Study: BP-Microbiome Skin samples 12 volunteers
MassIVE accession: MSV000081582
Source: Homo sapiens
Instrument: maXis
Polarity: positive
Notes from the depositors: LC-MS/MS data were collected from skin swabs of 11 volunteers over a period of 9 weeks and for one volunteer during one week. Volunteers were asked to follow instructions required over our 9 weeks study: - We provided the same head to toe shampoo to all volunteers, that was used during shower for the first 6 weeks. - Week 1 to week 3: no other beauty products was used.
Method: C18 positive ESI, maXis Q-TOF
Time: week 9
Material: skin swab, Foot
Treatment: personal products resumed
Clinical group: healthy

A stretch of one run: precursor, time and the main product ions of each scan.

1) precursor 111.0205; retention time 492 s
111.0175 100
109.0159 62
106.0086 58
100.0149 43
97.0120 47

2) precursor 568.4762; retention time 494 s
568.4680 100
552.4593 59
551.4570 74
551.2698 28
534.4847 28
502.0717 29
500.3805 42
426.3834 27
405.2253 30
376.9368 28
338.1079 29
334.1644 32
327.2068 36
296.2551 39
295.0690 39
282.2791 27
229.1586 29
226.2787 31
177.1125 53
168.1404 28
158.9637 29
143.0921 31
133.0869 37
129.0603 27
114.1349 28
106.0599 27
99.0492 31
97.1022 31

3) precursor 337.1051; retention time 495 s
337.1025 100
335.1790 29
319.2803 19
284.1860 25
218.9176 36
190.9073 32
167.9213 25
151.0982 43
112.1157 9
96.0882 24
89.0622 29

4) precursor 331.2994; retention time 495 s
331.3012 100
329.1864 22
265.2531 38
246.0739 35
242.8415 35
214.9795 33
199.1745 28
184.8881 39
159.1266 6
150.0615 31
149.0817 38
149.0595 40
128.8278 26
127.0935 39
105.0346 28

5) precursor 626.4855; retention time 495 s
626.4804 100
618.0804 22
609.4930 43
605.7280 23
581.5075 25
581.4717 27
557.3446 25
527.1566 21
524.2578 27
426.7364 28
388.1144 20
344.3172 20
343.3220 20
329.3029 33
315.2880 21
292.1294 21
284.8214 28
251.1957 21
237.0341 19
219.1618 27
213.1471 28
173.0370 19
162.9027 22
161.0785 26
136.0471 23
133.0908 22
97.0630 24
89.0679 28

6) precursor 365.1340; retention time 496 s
365.1349 100
363.2426 27
348.7877 27
347.2820 26
322.3158 28
320.8622 26
296.8577 15
278.2556 4
226.9487 42
184.8861 64
179.0904 21
163.0372 40
161.0785 38
151.1471 28
144.8452 22
136.9762 40

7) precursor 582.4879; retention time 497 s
580.9182 81
579.4309 68
566.4345 67
549.4417 65
497.3436 71
496.2935 62
491.3150 74
373.7711 78
373.3455 62
359.2981 70
349.2742 64
343.2116 74
285.2763 75
285.2427 78
279.1583 68
265.1464 100
257.2560 72
250.8053 72
250.1351 62
217.1887 62
185.1126 75
177.1113 94
133.0863 64
131.1077 72
117.0587 78
113.1284 67
95.0834 67
89.0604 77

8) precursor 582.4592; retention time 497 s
582.4639 100
580.0704 15
579.4305 19
575.3878 17
569.4047 13
565.4747 28
549.3997 13
546.1847 15
515.8937 13
476.3131 16
445.7600 14
404.2574 14
398.2605 17
377.2302 16
373.0641 14
340.7558 19
333.2965 14
315.2864 24
295.9370 14
295.0895 16
294.0523 15
285.2796 15
209.1177 15
133.0840 16
125.1251 15
113.1284 14
113.0755 17
89.0590 24

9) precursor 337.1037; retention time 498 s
337.1050 100
322.8370 25
318.2281 16
302.0658 21
237.1076 28
234.9972 38
198.9922 26

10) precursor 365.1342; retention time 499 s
365.1349 100
348.2754 21
347.2967 29
336.8333 22
320.7828 24
298.8611 17
296.8712 29
243.1079 5
236.9576 37
226.9490 21
205.1922 20
151.1128 40
95.0833 27

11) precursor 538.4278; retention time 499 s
538.4240 100
521.4167 18
499.3448 20
493.4061 17
474.7394 27
453.3423 20
424.7183 19
412.3512 20
381.3261 20
371.3651 19
365.0292 24
314.8398 17
311.1714 19
277.0332 24
265.8783 25
262.9432 18
231.2094 17
221.1350 20
211.2417 21
200.9543 18
195.2106 21
181.0804 17
177.1218 25
167.1160 28
163.1158 25
133.0869 68
97.0982 18
89.0622 21

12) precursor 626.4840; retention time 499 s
626.4863 100
624.4275 18
606.9272 19
591.4341 18
589.5550 26
583.3160 17
572.4445 19
561.2513 22
560.5074 16
546.2820 17
450.7641 26
420.8271 17
418.3635 18
375.2828 17
327.2016 19
313.2686 17
285.2795 22
284.9069 22
242.8445 19
209.0832 19
183.0923 28
169.1575 17
165.1277 19
161.0229 19
158.9636 21
147.1052 24
111.0804 26
101.0594 19

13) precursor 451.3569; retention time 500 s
436.3789 35
436.1422 22
435.1257 30
433.3780 32
431.7321 32
413.2115 22
405.8817 33
405.3692 28
405.1931 26
399.3243 100
396.2278 43
393.2420 46
391.3739 39
374.7862 33
364.7862 48
330.0923 32
307.1380 38
286.8295 27
280.2187 35
263.1947 40
230.9706 35
177.1218 58
162.9077 61
159.1190 36
142.0311 34
137.1298 35
123.1186 76
90.9804 47

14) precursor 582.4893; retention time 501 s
582.4908 60
580.4968 62
580.4441 34
576.9293 37
569.4904 36
565.4321 34
548.3939 50
514.4726 32
460.5027 44
386.2488 36
383.3662 100
344.3395 49
315.3023 30
303.3041 44
280.2655 42
266.2481 36
257.2465 51
240.1478 39
233.0874 46
213.1443 30
201.1095 30
184.1753 34
173.1522 33
169.1912 38
133.1093 35
133.0840 36
97.1120 37
89.0661 44

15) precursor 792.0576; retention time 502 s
792.0499 48
790.5187 42
789.8406 51
749.5451 43
732.5209 39
723.1356 47
709.4761 47
624.2491 48
613.4291 45
603.4506 39
537.4794 39
463.2369 43
458.2956 100
355.2738 46
353.3468 51
344.7934 49
325.2024 42
284.9038 43
256.2463 59
218.9383 50
189.0935 40
187.1549 49
177.1102 98
168.1069 45
131.1077 41
126.1055 52
121.0977 38
108.0922 57

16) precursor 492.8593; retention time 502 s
490.3418 48
477.4116 54
476.1919 58
475.3030 48
450.3847 51
449.3771 90
425.2431 49
423.3067 100
343.3222 50
334.2809 62
331.1299 56
327.0333 69
317.3246 52
312.8292 51
273.1790 70
269.7171 53
261.1992 50
251.1896 54
238.9049 52
233.1663 62
214.1520 62
213.1066 48
205.1098 72
173.1555 53
159.1367 46
115.1118 49
113.1411 55
89.0594 56

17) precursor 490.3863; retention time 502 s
488.2575 48
487.8096 51
487.3443 40
482.3761 40
473.3504 48
457.3726 61
449.3795 50
424.3002 51
423.3098 60
360.0295 44
351.3430 65
337.8083 52
331.2058 43
307.2480 48
303.2972 54
276.9441 50
249.2023 69
231.2074 61
215.1341 38
173.1575 100
141.9128 40
135.1190 40
117.0910 55
116.1164 43
115.1099 57
99.0809 65
90.9767 49
81.0276 43

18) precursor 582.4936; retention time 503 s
580.9134 70
580.4121 83
565.4560 86
547.4026 65
546.8679 75
541.6413 66
451.0303 92
430.1435 82
383.3638 99
371.0128 89
294.9427 80
287.1596 76
284.2565 90
233.1572 70
231.0342 72
227.1947 100
224.0922 80
179.0692 72
174.0951 66
167.0826 70
163.1464 73
155.1075 83
145.0966 94
139.1508 82
129.0965 73
123.1253 69
121.1065 96
81.0724 86

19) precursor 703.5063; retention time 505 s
703.5100 100
701.4757 36
700.2419 33
697.4882 28
695.4988 35
571.8407 28
564.4537 29
542.7150 27
533.3776 31
490.3547 27
442.4002 29
387.2392 28
362.2733 32
311.2944 35
303.1966 26
298.2807 28
281.2413 30
239.1844 29
208.9395 28
183.2080 29
177.1166 26
157.0844 39
155.0975 37
133.0817 56
131.1054 26
117.0952 33
113.0586 28
89.0604 27

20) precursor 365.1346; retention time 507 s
365.1377 100
363.2272 33
363.1742 30
347.3113 25
338.8867 25
333.2744 27
320.8575 33
265.2659 25
194.0928 23
176.9684 33
158.9581 33
142.1211 31
133.0862 8
109.0802 20
99.1243 30

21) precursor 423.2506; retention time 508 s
423.2529 65
402.2356 100
396.2309 67
395.2270 55
378.3816 55
377.3286 62
377.2196 71
367.1935 68
359.1321 63
341.1887 57
297.1316 54
284.8163 63
280.2420 77
273.9877 60
271.1161 59
217.2032 64
200.0227 73
199.0539 73
199.0230 59
195.0717 68
189.0160 53
185.0044 73
178.1631 54
172.9847 56
169.0334 69
149.0089 54
146.1040 57
110.1104 68

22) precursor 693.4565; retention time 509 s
693.4570 100
691.5015 14
691.4324 20
690.5253 11
686.0069 11
640.4451 11
578.3434 11
551.3865 12
499.3317 19
450.3466 13
397.2457 13
361.2715 14
353.2346 12
329.2392 16
283.2664 12
279.1882 11
242.8509 16
233.1511 11
227.1990 12
227.1387 16
213.1588 12
211.0945 13
203.1415 11
181.1287 13
171.0996 11
133.0863 12
115.0756 12
108.0819 11

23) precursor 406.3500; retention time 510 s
404.7453 29
403.1751 32
394.9865 35
391.3719 43
390.3272 82
390.2085 46
389.3258 55
375.7260 48
361.3395 47
289.2148 37
283.2318 48
251.0477 62
246.8761 100
195.1163 49
172.1150 98
151.0971 83
149.0648 55

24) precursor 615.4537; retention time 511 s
615.4568 100
613.4634 29
607.9362 37
607.4761 36
607.4322 31
606.9409 56
598.9272 28
597.5671 36
473.2876 31
449.3185 32
413.2198 28
355.7947 31
342.9833 35
339.7145 30
323.1550 30
317.8807 39
314.7447 29
295.1818 32
277.1955 36
254.1408 30
227.1977 36
177.1140 37
155.1125 33
137.1275 29
137.0577 35
133.0834 58
117.0931 51
89.0607 35

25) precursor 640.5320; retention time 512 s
640.5325 100
638.9718 41
638.4520 40
637.9703 33
629.9489 36
629.4543 39
600.4412 31
598.3970 39
574.6109 34
573.3583 33
475.3484 36
445.2859 36
401.2614 30
400.1830 38
369.3720 34
357.3338 42
301.0992 34
295.6977 43
257.2400 31
224.1904 37
205.2037 39
175.1354 30
171.0138 36
169.1214 41
151.0714 34
131.1214 34
127.1569 41
89.1148 30

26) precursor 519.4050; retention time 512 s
513.3864 37
511.3985 36
510.8816 64
483.3921 38
455.1814 36
430.2961 39
405.3254 38
391.7495 38
349.2460 42
330.7392 39
329.2430 40
309.2531 40
299.2401 36
289.2363 46
262.2025 38
261.2125 44
244.1755 44
233.1722 46
232.1808 42
231.1990 43
214.1645 40
187.8735 42
175.1327 81
173.1537 55
143.1064 45
117.0933 41
115.1107 100
90.9728 45

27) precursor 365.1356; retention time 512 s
365.1323 100
363.1821 16
356.8380 38
349.3448 39
347.2783 44
320.8613 41
252.8716 27
248.8697 31
239.9968 21
233.1572 34
222.9747 40
220.0869 40
212.9064 41
206.9073 40
205.1951 62
192.1702 19
184.8909 26
179.0878 38
152.0773 33
151.0983 36
141.1205 30
101.0595 43
82.9464 46

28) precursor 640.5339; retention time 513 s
640.5298 100
639.0020 37
638.4487 40
624.5073 35
595.4683 45
585.4548 34
499.3272 37
467.3662 34
425.2717 39
409.3455 34
391.3444 37
388.2673 34
365.7856 50
345.2364 36
343.2042 44
313.2801 39
308.8966 46
295.1989 36
241.2488 44
237.1689 43
229.0533 37
225.1349 46
184.1078 34
177.1113 42
157.0820 35
127.1524 48
121.0671 44
102.0933 44

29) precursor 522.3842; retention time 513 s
513.3594 68
507.3954 52
505.4168 54
503.7569 60
478.8286 61
460.7612 56
382.3230 63
369.2650 50
327.9434 60
327.2489 55
283.1750 56
262.2540 71
251.1832 53
242.8756 55
234.1721 58
226.9461 57
214.1555 50
205.0386 50
185.1333 63
178.9947 57
174.1492 82
173.1546 89
162.9078 58
159.1417 51
133.0840 58
116.1121 58
115.1134 100
115.0947 50

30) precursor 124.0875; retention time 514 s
124.0869 100
83.9798 26
